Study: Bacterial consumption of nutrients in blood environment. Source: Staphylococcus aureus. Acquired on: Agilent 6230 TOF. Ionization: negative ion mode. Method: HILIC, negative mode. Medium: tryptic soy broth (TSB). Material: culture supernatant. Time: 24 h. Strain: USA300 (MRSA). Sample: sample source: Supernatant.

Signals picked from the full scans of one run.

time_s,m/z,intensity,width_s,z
67,225.013,1.3e4,7,-
67,308.078,1.2e4,5,-
67,357.835,6.0e3,14,-
68,157.012,4.1e4,7,-
68,157.047,3.5e4,3,-
68,286.083,2.4e4,7,-
68,252.050,1.9e4,5,-
68,358.080,9.8e3,8,-
68,490.176,6.7e3,9,-
69,387.141,4.3e4,4,-
69,328.063,3.7e4,4,-
69,464.163,2.2e4,4,-
69,159.028,2.1e4,5,-
69,575.206,1.7e4,7,-
69,311.078,1.6e4,7,-
69,398.102,1.3e4,4,-
69,508.175,9.8e3,6,-
69,553.181,9.7e3,6,-
69,613.195,9.1e3,8,-
69,398.041,8.2e3,5,-
69,526.163,6.9e3,7,-
69,549.172,6.7e3,7,-
70,523.127,3.9e4,3,-
70,304.100,3.4e4,4,-
70,241.000,3.2e4,8,-
70,491.154,3.1e4,4,-
70,617.230,3.1e4,6,1
70,1024.005,2.8e4,4,-
70,182.998,2.6e4,10,-
70,142.992,2.4e4,5,-
70,197.011,2.2e4,4,-
70,213.008,2.2e4,8,-
70,333.122,2.0e4,7,-
70,234.993,1.9e4,9,-
70,101.024,1.8e4,5,-
70,582.190,1.7e4,5,-
70,195.000,1.7e4,6,-
70,518.191,1.7e4,5,-
70,161.007,1.6e4,4,-
70,140.931,1.2e4,17,-
70,404.137,1.2e4,4,-
70,254.987,1.2e4,6,-
70,546.202,1.1e4,4,-
70,327.078,1.0e4,12,-
70,124.953,9.5e3,8,-
70,137.968,9.1e3,9,-
70,445.147,7.9e3,5,-
70,446.162,7.6e3,14,-
71,419.134,4.2e4,7,-
71,239.983,3.8e4,14,-
71,180.981,3.2e4,9,-
71,251.040,2.9e4,3,-
71,158.080,2.7e4,5,-
71,232.030,2.4e4,6,-
71,444.164,1.7e4,4,-
71,338.089,1.5e4,7,-
71,206.078,1.3e4,4,-
71,525.152,1.2e4,8,-
71,430.148,1.0e4,5,-
71,339.194,7.2e3,10,-
72,361.118,1.4e4,8,-
72,57.035,1.1e4,11,-
73,290.944,1.8e4,4,-
73,547.172,1.4e4,6,-
73,130.997,1.3e4,11,-
73,447.959,7.4e3,5,-
74,345.963,3.6e4,9,-
74,855.255,2.2e4,7,-
75,190.017,3.6e4,11,-
75,190.050,3.2e4,6,-
75,402.150,8.6e3,7,-
76,672.236,3.9e4,4,-
76,375.138,2.1e4,18,-
76,1010.026,2.0e4,10,1
76,221.017,1.5e4,7,-
76,142.049,1.3e4,9,-
76,519.149,1.2e4,5,-
76,166.965,8.9e3,6,-
76,769.338,8.9e3,10,-
76,544.183,7.9e3,14,-
76,285.052,5.3e3,6,-
77,195.810,4.6e4,11,-
77,257.033,4.3e4,5,-
77,205.029,3.3e4,5,-
77,144.064,3.0e4,8,-
77,434.141,2.8e4,19,-
77,118.998,2.4e4,9,-
77,313.064,2.4e4,4,-
77,140.996,2.3e4,6,-
77,232.047,2.1e4,6,-
77,246.062,2.1e4,6,-
77,138.860,1.9e4,5,-
77,1107.047,1.7e4,9,-
77,178.035,1.5e4,6,-
77,178.839,1.5e4,5,-
77,195.046,1.5e4,9,-
77,149.996,1.4e4,7,-
77,160.023,1.3e4,14,-
77,139.011,1.2e4,4,-
77,1053.870,1.2e4,5,-
77,219.009,1.1e4,4,-
77,479.155,9.7e3,5,-
77,678.278,9.2e3,7,-
77,151.006,8.7e3,5,-
77,346.965,8.6e3,8,-
77,287.096,8.5e3,6,-
77,234.091,8.3e3,4,-
77,353.091,7.9e3,4,-
77,664.260,7.3e3,10,-
77,882.292,7.2e3,6,-
77,582.169,7.0e3,5,-
77,122.976,6.9e3,7,-
77,370.076,5.9e3,6,-
77,159.025,5.7e3,7,-
78,169.023,3.8e4,8,-
78,237.093,3.5e4,5,-
78,630.142,3.3e4,8,1
78,197.023,2.7e4,4,-
78,215.014,2.1e4,9,-
78,331.144,2.0e4,6,-
78,691.232,1.8e4,6,1
78,243.017,1.7e4,6,-
78,253.090,1.7e4,4,-
78,148.027,1.7e4,7,-
78,75.008,1.6e4,9,-
78,635.206,1.6e4,9,1
78,548.176,1.4e4,10,1
78,369.050,1.4e4,12,-
78,168.023,1.2e4,7,-
78,225.007,1.0e4,7,-
78,657.190,1.0e4,5,-
78,562.189,9.2e3,8,-
78,137.983,9.0e3,7,-
78,130.953,8.8e3,14,-
78,389.157,8.7e3,4,-
78,247.049,7.3e3,6,-
78,813.258,6.7e3,7,-
78,143.034,6.2e3,8,-
78,72.993,5.2e3,7,-
79,163.024,3.6e4,13,-
79,105.018,3.3e4,16,-
79,619.212,2.1e4,10,1
79,363.107,1.6e4,4,-
79,860.313,1.1e4,10,1
79,916.341,9.8e3,9,1
79,361.144,9.1e3,6,-
79,297.146,8.1e3,18,-
79,71.013,7.5e3,6,-
80,267.105,2.6e4,7,-
80,189.950,2.6e4,6,-
80,116.925,8.2e3,5,-
80,130.928,7.7e3,4,-
80,321.074,7.5e3,9,-
80,448.134,6.6e3,6,-
80,890.299,6.1e3,6,-
80,1056.964,5.8e3,8,-
81,217.050,4.3e4,6,-
81,130.048,3.4e4,11,-
81,245.080,2.4e4,8,-
81,184.041,2.3e4,5,-
81,219.066,2.1e4,11,-
81,317.119,1.5e4,6,-
81,773.286,9.1e3,11,-
81,349.116,8.9e3,6,-
81,352.109,8.9e3,5,-
81,844.321,8.4e3,8,-
81,158.039,7.4e3,10,-
81,787.297,6.7e3,8,-
81,413.091,6.6e3,9,-
81,102.019,5.5e3,11,-
82,289.101,3.2e4,9,-
82,306.081,2.4e4,8,-
82,733.289,2.0e4,21,1
82,149.008,1.2e4,12,-
82,802.310,7.5e3,11,-
82,800.332,7.2e3,8,-
82,633.243,6.7e3,11,-
82,706.267,5.6e3,6,-
83,501.197,3.0e4,7,-
83,313.073,2.4e4,4,-
83,715.278,1.8e4,14,1
83,394.121,1.5e4,9,-
83,390.165,1.4e4,7,-
83,389.100,1.2e4,7,-
83,327.084,1.2e4,9,-
83,454.128,1.1e4,6,-
83,206.060,9.5e3,4,-
83,651.196,8.3e3,11,-
83,447.170,8.3e3,7,-
83,368.102,8.0e3,10,-
83,382.122,8.0e3,7,-
83,616.231,7.1e3,8,-
83,856.352,6.9e3,6,-
83,287.118,6.0e3,5,-
84,212.034,3.6e4,9,-
84,588.198,3.5e4,10,1
84,392.128,3.0e4,9,-
84,362.147,2.9e4,9,-
84,427.181,2.1e4,8,-
84,485.183,1.3e4,7,-
84,256.073,1.1e4,11,-
84,525.166,1.1e4,9,-
84,584.250,1.1e4,13,-
84,502.190,7.5e3,4,-
84,703.263,7.4e3,8,-
84,491.188,7.3e3,6,-
84,776.325,7.2e3,7,-
84,441.117,6.2e3,6,-
84,709.239,5.5e3,7,-
85,364.136,1.4e4,7,-
85,600.228,7.2e3,8,-
85,872.315,5.7e3,4,-
86,515.137,9.4e3,8,-
87,514.109,3.6e4,10,-
87,383.117,2.6e4,14,-
87,571.496,1.6e4,5,-
87,412.124,7.2e3,10,-
88,383.059,3.2e4,7,-
88,339.033,2.2e4,7,-
88,190.068,2.2e4,9,-
88,347.128,1.4e4,6,-
88,290.093,1.0e4,10,-
88,526.174,5.9e3,6,-
88,573.495,5.7e3,4,-
89,313.068,4.1e4,6,-
89,432.134,2.1e4,15,-
89,190.033,1.6e4,10,-
89,222.042,1.6e4,5,-
90,254.078,3.3e4,14,-
90,325.017,2.8e4,3,-
90,420.073,2.8e4,15,-
90,424.161,2.7e4,5,-
90,262.062,2.4e4,5,-
90,668.239,1.9e4,4,-
90,216.060,1.6e4,5,-
90,214.029,1.5e4,8,-
90,385.073,1.4e4,11,-
90,246.063,1.4e4,8,-
90,333.091,1.3e4,4,-
90,168.019,1.3e4,7,-
90,170.044,1.2e4,9,-
90,359.073,1.2e4,8,-
90,425.154,1.1e4,7,-
90,384.095,1.1e4,14,-
91,479.159,4.0e4,6,-
91,410.143,3.4e4,3,-
91,408.137,2.6e4,3,-
91,412.115,2.5e4,7,-
91,481.156,2.3e4,9,1
91,653.218,2.3e4,7,-
91,420.138,2.1e4,9,-
91,329.014,1.9e4,6,-
91,116.034,1.4e4,5,-
91,152.011,1.3e4,4,-
91,415.097,1.2e4,11,-
92,685.301,4.5e4,3,-
92,180.982,4.0e4,10,-
92,535.190,3.6e4,5,-
92,138.983,2.7e4,5,-
92,132.029,2.7e4,10,-
92,735.283,2.5e4,5,-
92,576.227,1.8e4,5,-
92,229.041,1.6e4,11,-
92,232.047,1.2e4,7,-
92,380.122,1.0e4,17,-
92,200.054,1.0e4,12,-
93,768.344,3.7e4,5,-
93,194.996,3.2e4,4,-
93,188.021,3.1e4,5,-
93,669.316,3.1e4,6,-
93,475.197,3.0e4,20,-
93,491.194,2.5e4,5,-
93,466.155,2.4e4,8,-
93,413.076,2.4e4,7,-
93,387.157,2.3e4,5,-
93,703.275,2.3e4,5,-
93,207.993,2.2e4,5,-
93,632.263,2.1e4,7,-
93,507.174,1.8e4,11,-
93,523.187,1.8e4,4,-
93,207.010,1.5e4,12,-
93,79.957,1.5e4,9,-
93,800.338,1.3e4,4,-
93,303.087,1.3e4,4,-
93,403.145,1.2e4,12,-
94,471.172,4.4e4,7,-
94,461.179,3.9e4,8,-
94,580.200,3.9e4,6,1
94,110.975,3.7e4,6,-
94,183.000,3.0e4,13,-
94,402.151,2.7e4,9,-
94,276.086,2.5e4,4,-
94,113.936,2.4e4,8,-
94,592.212,2.1e4,4,-
94,151.006,2.0e4,5,-
94,344.116,2.0e4,8,-
94,290.096,1.8e4,5,-
94,245.074,1.7e4,9,-
94,368.101,1.6e4,6,-
94,508.169,1.6e4,12,-
94,185.992,1.5e4,7,-
94,122.975,1.4e4,6,-
94,552.201,1.1e4,6,-
95,393.144,4.5e4,6,-
95,406.146,3.9e4,4,-
95,566.185,3.8e4,4,-
95,395.115,3.7e4,4,-
95,394.123,2.9e4,6,-
95,262.060,2.6e4,12,-
95,567.200,1.9e4,9,-
95,637.225,1.9e4,8,1
95,510.176,1.6e4,6,-
95,688.268,1.6e4,5,-
95,409.135,1.5e4,7,-
95,553.290,1.5e4,5,-
95,430.101,1.3e4,8,-
95,604.246,1.2e4,6,-
95,607.226,1.1e4,6,-
95,493.176,1.1e4,5,-
96,184.018,3.7e4,7,-
96,239.986,3.6e4,8,-
96,465.160,3.4e4,10,-
96,397.094,3.2e4,5,-
96,275.018,2.3e4,7,-
96,282.078,2.2e4,4,-
96,447.180,2.0e4,5,-
96,367.094,2.0e4,7,-
96,433.183,2.0e4,9,-
96,423.140,1.5e4,5,-
96,137.971,1.2e4,16,-
96,534.289,1.1e4,4,-
96,156.014,1.1e4,4,-
96,312.158,1.0e4,5,-
96,651.255,1.0e4,7,-
96,245.020,8.6e3,7,-
96,273.997,8.3e3,7,-
97,257.940,3.4e4,14,-
97,428.097,3.0e4,8,-
97,486.106,2.4e4,6,-
97,414.103,1.9e4,10,-
97,196.034,1.9e4,11,-
97,384.101,1.8e4,8,-
97,482.148,1.6e4,5,-
97,613.159,1.2e4,4,-
97,158.044,9.2e3,4,-
97,480.157,8.6e3,8,-
98,317.016,4.4e4,4,-
98,508.112,4.2e4,4,-
98,571.134,3.2e4,9,-
98,347.031,2.5e4,5,-
98,336.992,2.3e4,9,-
98,361.037,1.9e4,5,-
98,195.993,1.8e4,10,-
98,551.154,1.8e4,5,-
98,574.131,1.7e4,4,-
98,130.956,1.5e4,14,-
98,304.966,1.4e4,5,-
98,435.048,1.4e4,5,-
98,259.935,1.3e4,9,-
98,450.055,9.9e3,4,-
98,583.172,7.9e3,5,-
98,124.955,7.1e3,6,-
99,412.090,3.7e4,7,-
99,239.041,3.4e4,10,-
99,412.881,3.0e4,5,-
99,555.177,2.8e4,10,-
99,180.838,2.6e4,7,-
99,187.012,2.6e4,5,-
99,380.040,2.1e4,9,-
99,208.953,2.0e4,6,-
99,707.264,2.0e4,5,-
99,302.038,1.8e4,5,-
99,233.946,1.6e4,5,-
99,212.911,1.3e4,4,-
99,314.905,1.3e4,5,-
99,658.167,1.3e4,5,-
99,176.934,1.3e4,5,-
99,159.964,1.3e4,8,-
99,398.107,1.2e4,5,-
99,553.192,1.0e4,7,-
99,669.207,9.8e3,6,-
99,614.215,8.5e3,5,-
99,670.195,7.0e3,5,-
100,225.086,2.3e4,6,-
100,323.061,2.2e4,5,-
100,360.034,2.2e4,8,-
100,497.134,1.6e4,9,-
100,154.927,1.3e4,11,-
100,1017.978,1.1e4,7,-
100,656.953,1.1e4,4,-
100,294.995,1.0e4,7,-
100,278.039,1.0e4,11,-
100,221.031,9.3e3,16,-
100,843.248,9.1e3,5,-
100,283.047,8.6e3,5,-
101,1055.882,4.2e4,15,-
101,357.007,4.1e4,5,-
101,572.990,3.4e4,7,-
101,495.141,3.2e4,4,-
101,558.975,2.6e4,7,-
